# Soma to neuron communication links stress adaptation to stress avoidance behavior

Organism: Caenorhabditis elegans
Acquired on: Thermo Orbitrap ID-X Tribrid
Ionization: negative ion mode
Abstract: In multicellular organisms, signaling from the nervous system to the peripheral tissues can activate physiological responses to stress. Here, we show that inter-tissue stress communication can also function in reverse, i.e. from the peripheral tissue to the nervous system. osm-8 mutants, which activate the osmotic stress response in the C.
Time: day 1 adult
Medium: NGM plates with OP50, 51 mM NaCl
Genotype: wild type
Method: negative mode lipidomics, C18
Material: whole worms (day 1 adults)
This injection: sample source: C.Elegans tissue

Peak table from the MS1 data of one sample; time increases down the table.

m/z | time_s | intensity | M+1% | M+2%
746.4706 | 1123 | 4.6e4 | - | -
680.6192 | 1125 | 2.7e5 | - | -
748.6058 | 1125 | 2.4e5 | - | -
677.6192 | 1125 | 2.1e5 | - | -
918.8840 | 1125 | 1.4e5 | - | -
784.5734 | 1125 | 1.0e5 | - | -
341.1601 | 1125 | 8.7e4 | - | -
349.1500 | 1125 | 8.7e4 | - | -
547.2756 | 1125 | 7.9e4 | - | -
889.7368 | 1125 | 6.4e4 | - | -
505.2286 | 1125 | 4.9e4 | - | -
510.2187 | 1125 | 4.8e4 | - | -
529.2649 | 1125 | 4.5e4 | - | -
814.6317 | 1126 | 4.5e5 | 68 | 19
1494.9517 | 1126 | 8.7e4 | - | -
385.2591 | 1126 | 7.2e4 | - | -
289.1655 | 1126 | 6.6e4 | - | -
447.1867 | 1126 | 5.8e4 | - | -
383.1706 | 1126 | 5.8e4 | - | -
515.2858 | 1126 | 5.5e4 | - | -
455.2645 | 1126 | 4.9e4 | - | -
254.2204 | 1126 | 4.6e4 | - | -
393.1761 | 1126 | 4.5e4 | - | -
804.5925 | 1128 | 4.7e5 | - | -
698.6562 | 1128 | 3.8e5 | 15 | -
818.6868 | 1128 | 3.0e5 | 58 | -
721.5979 | 1128 | 2.0e5 | 50 | -
755.6037 | 1128 | 9.9e4 | - | -
735.6273 | 1128 | 9.8e4 | - | -
347.1343 | 1128 | 6.7e4 | - | -
299.2225 | 1128 | 5.3e4 | - | -
547.3120 | 1128 | 5.1e4 | - | -
487.2907 | 1128 | 4.9e4 | - | -
463.2544 | 1128 | 4.8e4 | - | -
515.2492 | 1128 | 4.5e4 | - | -
695.5826 | 1130 | 2.7e5 | 49 | -
759.4777 | 1130 | 2.3e5 | 97 | -
1028.7659 | 1130 | 1.3e5 | 67 | -
852.6469 | 1130 | 9.5e4 | - | -
369.1551 | 1130 | 5.0e4 | - | -
947.7582 | 1131 | 1.8e5 | - | -
840.6472 | 1131 | 1.3e5 | - | -
648.5930 | 1131 | 1.2e5 | - | -
1006.7826 | 1131 | 6.4e4 | - | -
341.2692 | 1131 | 4.5e4 | - | -
465.4672 | 1133 | 4.6e5 | 36 | -
968.7657 | 1133 | 8.0e4 | 65 | -
878.6626 | 1133 | 7.3e4 | - | -
967.7582 | 1133 | 4.9e4 | - | -
699.6252 | 1134 | 1.4e5 | - | -
1030.7795 | 1134 | 6.9e4 | - | -
359.1343 | 1134 | 5.4e4 | - | -
714.6165 | 1139 | 4.5e5 | - | -
313.0782 | 1139 | 2.6e5 | - | -
479.4828 | 1139 | 5.1e4 | - | -
711.6246 | 1140 | 2.9e5 | - | -
953.7436 | 1140 | 5.9e4 | 62 | -
427.1968 | 1140 | 5.8e4 | - | -
353.2693 | 1140 | 5.4e4 | - | -
711.6691 | 1142 | 2.6e5 | - | -
828.6475 | 1142 | 2.3e5 | 59 | -
285.1706 | 1142 | 9.5e4 | - | -
298.2466 | 1142 | 7.7e4 | - | -
929.7439 | 1142 | 6.6e4 | - | -
311.2590 | 1142 | 6.2e4 | - | -
334.1586 | 1142 | 5.5e4 | - | -
403.1605 | 1142 | 5.4e4 | - | -
258.1061 | 1142 | 5.4e4 | - | -
309.2796 | 1142 | 5.1e4 | - | -
403.2696 | 1142 | 4.9e4 | - | -
758.6652 | 1143 | 2.5e5 | - | -
1016.7667 | 1143 | 1.6e5 | 65 | -
682.6350 | 1143 | 1.4e5 | 67 | -
287.1498 | 1143 | 1.0e5 | - | -
311.2953 | 1143 | 9.9e4 | - | -
277.1291 | 1143 | 7.9e4 | - | -
260.1217 | 1143 | 7.8e4 | - | -
453.2336 | 1143 | 5.6e4 | - | -
427.3059 | 1143 | 4.6e4 | - | -
636.6273 | 1145 | 3.7e5 | 45 | -
672.6060 | 1145 | 2.2e5 | - | -
796.6115 | 1145 | 1.8e5 | - | -
778.6529 | 1145 | 1.6e5 | - | -
709.5987 | 1145 | 1.6e5 | 61 | -
630.5826 | 1145 | 1.4e5 | 61 | -
766.4856 | 1145 | 8.2e4 | 112 | -
369.2642 | 1145 | 6.3e4 | - | -
341.1235 | 1145 | 5.3e4 | - | -
325.2018 | 1145 | 4.9e4 | - | -
371.2434 | 1145 | 4.8e4 | - | -
884.4536 | 1146 | 3.6e5 | - | -
811.7025 | 1146 | 3.5e5 | 60 | -
922.3996 | 1146 | 3.1e5 | 60 | -
1495.9635 | 1146 | 1.3e5 | 77 | 41
798.3939 | 1146 | 1.3e5 | - | -
994.7816 | 1146 | 1.2e5 | 60 | -
944.7622 | 1146 | 9.7e4 | - | -
299.0059 | 1146 | 9.0e4 | - | -
261.0977 | 1146 | 8.9e4 | - | -
451.2180 | 1146 | 6.0e4 | - | -
346.1584 | 1146 | 5.8e4 | - | -
501.3065 | 1146 | 5.2e4 | - | -
962.9099 | 1148 | 1.4e5 | - | -
754.6554 | 1148 | 1.2e5 | 41 | -
686.5571 | 1148 | 1.0e5 | - | -
905.7432 | 1148 | 1.0e5 | - | -
311.1498 | 1148 | 6.2e4 | - | -
393.2125 | 1148 | 6.1e4 | - | -
509.2600 | 1148 | 5.0e4 | - | -
507.2806 | 1148 | 5.0e4 | - | -
399.1655 | 1148 | 5.0e4 | - | -
367.2850 | 1148 | 4.8e4 | - | -
792.6320 | 1149 | 2.9e5 | - | -
648.6273 | 1149 | 2.0e5 | - | -
684.6058 | 1149 | 1.5e5 | - | -
934.8790 | 1149 | 1.2e5 | - | -
809.6144 | 1149 | 1.1e5 | - | -
315.1084 | 1149 | 8.3e4 | - | -
441.2125 | 1149 | 4.6e4 | - | -
852.6900 | 1151 | 2.0e5 | 53 | -
285.1342 | 1151 | 1.3e5 | - | -
419.2645 | 1151 | 5.7e4 | - | -
719.4649 | 1151 | 5.5e4 | - | -
519.2442 | 1151 | 5.4e4 | - | -
854.6630 | 1152 | 4.5e5 | 58 | -
760.4857 | 1152 | 2.8e5 | 88 | -
746.6427 | 1152 | 2.2e5 | 74 | -
311.1862 | 1152 | 1.2e5 | - | -
990.7878 | 1152 | 7.2e4 | 83 | -
967.7581 | 1152 | 7.2e4 | - | -
443.2647 | 1152 | 5.7e4 | - | -
301.2018 | 1154 | 7.7e4 | - | -
735.6138 | 1155 | 1.6e5 | - | -
313.0782 | 1157 | 2.3e5 | - | -
1008.7972 | 1157 | 9.6e4 | 67 | -
941.7435 | 1157 | 7.4e4 | 76 | -
773.4933 | 1158 | 4.4e5 | 106 | -
679.5874 | 1158 | 2.7e5 | 49 | -
982.7810 | 1158 | 1.2e5 | - | -
728.6321 | 1162 | 3.1e5 | - | -
834.6795 | 1162 | 2.4e5 | 57 | -
814.6920 | 1162 | 2.2e5 | - | -
903.7280 | 1162 | 7.6e4 | 44 | -
471.2231 | 1162 | 5.6e4 | - | -
383.2434 | 1162 | 4.6e4 | - | -
397.2226 | 1162 | 4.6e4 | - | -
880.6785 | 1163 | 1.0e5 | - | -
1007.7864 | 1163 | 6.6e4 | - | -
432.2315 | 1163 | 4.8e4 | - | -
785.7059 | 1165 | 2.6e5 | - | -
931.7595 | 1165 | 2.4e5 | 62 | 23
969.7745 | 1165 | 1.3e5 | 65 | -
868.6785 | 1165 | 1.2e5 | 50 | -
980.7658 | 1165 | 8.1e4 | 96 | -
257.1755 | 1166 | 6.6e4 | - | -
341.2693 | 1166 | 5.3e4 | - | -
273.1706 | 1166 | 4.8e4 | - | -
325.3110 | 1166 | 4.5e4 | - | -
795.6229 | 1168 | 1.3e5 | - | -
955.7592 | 1168 | 1.2e5 | 74 | -
261.1341 | 1168 | 6.7e4 | - | -
325.2382 | 1168 | 6.7e4 | - | -
353.2693 | 1168 | 4.8e4 | - | -
1030.7826 | 1169 | 1.8e5 | - | -
680.6551 | 1169 | 1.8e5 | - | -
978.7877 | 1169 | 9.9e4 | - | -
1497.9804 | 1169 | 8.3e4 | 90 | -
318.1637 | 1169 | 7.1e4 | - | -
317.9765 | 1169 | 6.9e4 | - | -
291.1448 | 1171 | 9.2e4 | - | -
257.2397 | 1171 | 7.2e4 | - | -
501.2700 | 1171 | 6.3e4 | - | -
455.2282 | 1171 | 4.8e4 | - | -
787.6769 | 1172 | 4.9e5 | 54 | -
725.6411 | 1172 | 3.3e5 | - | -
842.6630 | 1172 | 3.1e5 | 45 | -
760.6580 | 1172 | 2.7e5 | - | -
313.0782 | 1172 | 2.0e5 | - | -
493.4985 | 1172 | 1.1e5 | 32 | -
767.4932 | 1172 | 6.9e4 | 78 | -
623.5724 | 1172 | 6.6e4 | - | -
383.2799 | 1172 | 6.3e4 | - | -
748.9872 | 1172 | 5.1e4 | - | -
918.7467 | 1172 | 4.9e4 | - | -
761.4931 | 1174 | 1.3e5 | 127 | -
491.2858 | 1174 | 5.2e4 | - | -
945.7747 | 1175 | 2.1e5 | 71 | -
980.8021 | 1175 | 7.6e4 | 72 | -
391.2882 | 1175 | 6.6e4 | - | -
463.2544 | 1175 | 5.5e4 | - | -
723.6139 | 1177 | 2.7e5 | 45 | -
929.7435 | 1177 | 1.1e5 | - | -
920.7627 | 1177 | 6.8e4 | - | -
966.7878 | 1178 | 3.1e5 | 66 | -
992.8036 | 1178 | 1.5e5 | 70 | -
346.2594 | 1178 | 1.4e5 | - | -
355.2849 | 1178 | 5.4e4 | - | -
774.5013 | 1180 | 1.6e5 | 124 | -
994.7819 | 1180 | 1.1e5 | 95 | -
1022.8132 | 1180 | 6.9e4 | - | -
